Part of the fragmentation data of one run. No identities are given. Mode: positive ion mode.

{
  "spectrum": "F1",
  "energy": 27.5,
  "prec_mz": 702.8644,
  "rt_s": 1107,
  "masses": [89.0604,90.9772,97.0077,133.0863,158.9644,226.9519,362.9273],
  "heights": [6,12,7,5,20,100,6]
}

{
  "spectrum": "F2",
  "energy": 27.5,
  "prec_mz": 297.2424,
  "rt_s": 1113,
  "masses": [57.0707,69.0706,71.0499,71.0864,81.0706,83.0863,90.9772,95.0498,95.0862,97.0067,97.1020,99.0446,107.0861,109.1017,119.0858,121.1016,123.0418,123.1170,141.1276,147.1168,149.1326,153.1276,159.1173,161.0188,169.1227,181.0846,183.1383,203.1802,221.1903,229.0813,237.1106,251.2371,261.2220,279.2321,283.0306,297.2401],
  "heights": [23,11,14,10,19,17,21,17,37,14,9,12,10,26,8,17,9,16,9,8,13,13,8,21,10,9,20,9,14,8,10,8,11,73,8,100]
}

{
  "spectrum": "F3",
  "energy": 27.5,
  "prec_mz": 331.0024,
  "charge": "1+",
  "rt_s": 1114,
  "masses": [97.0066,98.9847,159.0420,174.9925,176.9895],
  "heights": [4,100,24,7,13]
}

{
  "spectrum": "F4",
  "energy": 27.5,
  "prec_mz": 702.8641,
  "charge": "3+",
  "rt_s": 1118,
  "masses": [158.9644,226.9519,294.9393,362.9267,430.9158],
  "heights": [12,100,7,23,5]
}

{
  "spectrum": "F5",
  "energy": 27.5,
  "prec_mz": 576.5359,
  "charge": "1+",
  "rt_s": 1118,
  "masses": [59.0226,59.0850,97.0058,97.0093,143.1136,146.9806,192.1191,211.0596,215.0776,229.9814,239.0471,241.2734,275.1892,521.9655],
  "heights": [26,22,100,57,27,24,24,29,25,36,23,27,24,26]
}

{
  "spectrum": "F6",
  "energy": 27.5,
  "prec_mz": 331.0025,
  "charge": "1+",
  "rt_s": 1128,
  "masses": [98.9848,159.0421,174.9925,176.9896],
  "heights": [100,21,6,12]
}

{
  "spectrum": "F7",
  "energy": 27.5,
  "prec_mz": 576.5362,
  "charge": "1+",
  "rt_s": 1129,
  "masses": [72.9381,78.9975,89.8986,97.0062,111.0907,128.9537,177.1212,266.8485,494.2163],
  "heights": [17,17,15,100,19,25,14,15,16]
}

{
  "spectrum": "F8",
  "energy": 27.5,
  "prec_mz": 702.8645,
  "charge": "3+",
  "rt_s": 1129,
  "masses": [158.9643,226.9518,294.9387,362.9268,430.9143],
  "heights": [12,100,6,21,7]
}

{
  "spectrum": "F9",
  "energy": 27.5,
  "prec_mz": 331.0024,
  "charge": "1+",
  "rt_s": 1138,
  "masses": [98.9848,159.0420,174.9924,176.9894],
  "heights": [100,25,6,10]
}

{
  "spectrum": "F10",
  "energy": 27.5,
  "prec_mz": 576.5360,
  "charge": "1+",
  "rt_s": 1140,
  "masses": [68.9017,90.9774,97.0057,97.0089,117.1252,241.8974,402.9576,425.8265,535.4401],
  "heights": [40,37,90,100,44,38,42,47,42]
}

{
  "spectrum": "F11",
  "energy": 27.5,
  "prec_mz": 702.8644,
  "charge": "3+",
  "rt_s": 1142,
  "masses": [158.9643,226.9519,294.9391,362.9268,430.9150],
  "heights": [12,100,7,23,5]
}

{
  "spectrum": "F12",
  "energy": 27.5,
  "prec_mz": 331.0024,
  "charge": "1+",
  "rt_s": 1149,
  "masses": [98.9848,159.0420,174.9927,176.9897],
  "heights": [100,20,6,10]
}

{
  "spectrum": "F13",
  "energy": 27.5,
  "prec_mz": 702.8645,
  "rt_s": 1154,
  "masses": [89.0604,90.9772,158.9643,226.9518,362.9281],
  "heights": [7,14,20,100,5]
}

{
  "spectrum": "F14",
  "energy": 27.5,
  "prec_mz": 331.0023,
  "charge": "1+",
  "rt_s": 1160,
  "masses": [98.9847,159.0420,174.9924,176.9896],
  "heights": [100,22,6,13]
}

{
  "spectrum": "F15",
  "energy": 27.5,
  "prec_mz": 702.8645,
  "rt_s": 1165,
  "masses": [89.0604,90.9771,133.0864,158.9644,226.9519],
  "heights": [8,15,5,20,100]
}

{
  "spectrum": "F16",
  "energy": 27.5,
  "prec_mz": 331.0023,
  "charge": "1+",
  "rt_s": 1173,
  "masses": [98.9848,159.0420,174.9925,176.9896],
  "heights": [100,23,7,14]
}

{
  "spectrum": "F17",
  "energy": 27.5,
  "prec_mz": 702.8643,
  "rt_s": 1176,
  "masses": [66.0767,89.0604,90.9772,133.0864,158.9643,226.9518,362.9266],
  "heights": [11,7,10,6,18,100,6]
}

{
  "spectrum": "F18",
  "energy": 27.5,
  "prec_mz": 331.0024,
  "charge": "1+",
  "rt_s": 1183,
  "masses": [80.9485,98.9847,159.0420,174.9924,176.9895],
  "heights": [4,100,24,8,13]
}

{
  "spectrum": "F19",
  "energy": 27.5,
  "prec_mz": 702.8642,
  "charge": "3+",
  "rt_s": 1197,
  "masses": [158.9643,226.9518,294.9393,362.9265,430.9154],
  "heights": [10,100,7,20,6]
}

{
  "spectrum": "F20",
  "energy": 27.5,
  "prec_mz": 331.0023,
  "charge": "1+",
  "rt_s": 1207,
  "masses": [98.9847,159.0419,174.9924,176.9895],
  "heights": [100,24,6,12]
}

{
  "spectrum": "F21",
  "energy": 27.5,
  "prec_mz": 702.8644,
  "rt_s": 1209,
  "masses": [89.0604,90.9772,97.0075,133.0862,158.9644,226.9518,362.9267],
  "heights": [7,14,6,5,17,100,6]
}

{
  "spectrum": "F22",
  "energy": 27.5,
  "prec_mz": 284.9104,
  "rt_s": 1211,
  "masses": [62.9826,63.0005,80.9486,81.0109,90.9773,98.9848,125.0002,159.0420,160.9768,185.0576,186.9925,216.9232,221.0344,222.9692],
  "heights": [30,53,100,11,43,39,40,9,64,8,6,5,12,57]
}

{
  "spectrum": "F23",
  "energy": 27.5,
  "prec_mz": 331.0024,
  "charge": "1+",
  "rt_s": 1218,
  "masses": [98.9848,159.0420,174.9925,176.9896],
  "heights": [100,23,7,12]
}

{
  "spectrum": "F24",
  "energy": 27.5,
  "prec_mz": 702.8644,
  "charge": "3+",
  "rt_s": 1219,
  "masses": [158.9644,226.9519,294.9392,362.9270,430.9149],
  "heights": [12,100,5,18,4]
}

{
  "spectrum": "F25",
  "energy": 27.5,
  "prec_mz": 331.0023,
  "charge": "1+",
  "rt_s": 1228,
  "masses": [98.9847,159.0420,174.9924,176.9895],
  "heights": [100,23,7,14]
}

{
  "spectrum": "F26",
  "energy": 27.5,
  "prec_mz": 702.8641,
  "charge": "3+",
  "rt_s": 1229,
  "masses": [158.9643,226.9518,294.9393,362.9267,430.9148],
  "heights": [13,100,7,24,6]
}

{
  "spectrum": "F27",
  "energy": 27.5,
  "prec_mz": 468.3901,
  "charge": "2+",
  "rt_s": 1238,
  "masses": [66.0648,71.0863,80.9486,82.9457,89.0604,90.9772,97.0057,97.0089,128.9538,133.0863,149.1176,158.9643,177.1125,195.1232,216.9232,239.1494,264.9287,283.1756],
  "heights": [38,4,14,4,85,9,6,7,58,100,8,5,35,8,31,8,18,74]
}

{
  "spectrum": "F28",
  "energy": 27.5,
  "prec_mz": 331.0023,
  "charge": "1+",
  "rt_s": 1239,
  "masses": [98.9847,159.0420,174.9925,176.9895],
  "heights": [100,22,6,14]
}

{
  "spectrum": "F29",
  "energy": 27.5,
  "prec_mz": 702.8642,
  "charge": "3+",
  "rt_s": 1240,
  "masses": [158.9644,226.9519,294.9396,362.9268,430.9149],
  "heights": [10,100,6,21,5]
}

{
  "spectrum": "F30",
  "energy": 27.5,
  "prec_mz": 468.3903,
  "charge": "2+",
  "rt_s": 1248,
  "masses": [65.8161,80.9486,82.9457,89.0603,90.9773,97.0052,97.0081,107.0709,128.9538,133.0862,149.1177,177.1124,188.9283,195.1230,206.8946,216.9230,239.1495,264.9290,283.1756,698.8696],
  "heights": [46,12,5,72,8,6,13,6,46,100,13,33,4,6,8,28,10,15,77,4]
}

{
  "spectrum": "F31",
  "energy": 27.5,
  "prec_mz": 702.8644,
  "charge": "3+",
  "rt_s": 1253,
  "masses": [158.9645,226.9519,294.9391,362.9269,430.9144],
  "heights": [9,100,6,23,6]
}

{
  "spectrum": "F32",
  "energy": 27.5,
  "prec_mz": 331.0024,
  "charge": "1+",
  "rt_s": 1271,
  "masses": [98.9847,159.0419,174.9923,176.9893],
  "heights": [100,24,7,14]
}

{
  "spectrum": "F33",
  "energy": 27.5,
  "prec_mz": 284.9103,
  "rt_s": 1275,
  "masses": [62.9826,63.0005,80.9486,81.0108,90.9773,97.0058,98.9847,125.0002,130.9696,148.9355,149.0187,159.0423,160.9768,185.0577,186.9923,216.9231,221.0345,222.9692],
  "heights": [31,60,100,12,45,6,47,51,4,4,5,8,79,7,8,6,17,65]
}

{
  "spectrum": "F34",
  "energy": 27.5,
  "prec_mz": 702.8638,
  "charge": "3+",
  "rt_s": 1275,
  "masses": [158.9643,226.9518,294.9389,362.9268,430.9142],
  "heights": [9,100,7,22,5]
}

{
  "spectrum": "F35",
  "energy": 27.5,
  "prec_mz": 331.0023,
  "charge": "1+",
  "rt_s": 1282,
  "masses": [98.9848,159.0420,174.9924,176.9895],
  "heights": [100,21,6,13]
}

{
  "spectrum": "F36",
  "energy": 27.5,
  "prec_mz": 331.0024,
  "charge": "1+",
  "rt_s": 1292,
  "masses": [98.9848,159.0420,174.9925,176.9896],
  "heights": [100,25,7,14]
}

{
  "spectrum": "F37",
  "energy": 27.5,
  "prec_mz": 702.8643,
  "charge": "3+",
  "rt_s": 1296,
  "masses": [158.9644,226.9519,294.9395,362.9268,430.9148],
  "heights": [12,100,8,19,6]
}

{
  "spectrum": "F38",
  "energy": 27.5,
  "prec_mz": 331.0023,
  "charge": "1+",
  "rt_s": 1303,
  "masses": [80.9486,98.9847,159.0420,174.9925,176.9895],
  "heights": [4,100,23,7,13]
}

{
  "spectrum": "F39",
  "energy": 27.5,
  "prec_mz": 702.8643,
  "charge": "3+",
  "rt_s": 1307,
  "masses": [158.9644,226.9518,294.9392,362.9267,430.9154],
  "heights": [10,100,6,18,5]
}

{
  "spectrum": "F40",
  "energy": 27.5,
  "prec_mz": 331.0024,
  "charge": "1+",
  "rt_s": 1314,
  "masses": [80.9486,98.9848,159.0420,174.9925,176.9895],
  "heights": [4,100,23,6,13]
}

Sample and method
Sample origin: Homo sapiens
Instrument: Thermo Q Exactive Orbitrap
Preparation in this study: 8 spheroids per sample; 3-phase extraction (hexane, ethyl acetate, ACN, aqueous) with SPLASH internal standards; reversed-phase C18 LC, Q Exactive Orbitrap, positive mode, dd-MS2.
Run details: method: ACN phase; reversed phase C18; positive mode; extract: ACN phase; time: day 0; material: Adipocyte spheroids; strain: TERT-hWA; treatment: adipogenic differentiation cocktail
Project: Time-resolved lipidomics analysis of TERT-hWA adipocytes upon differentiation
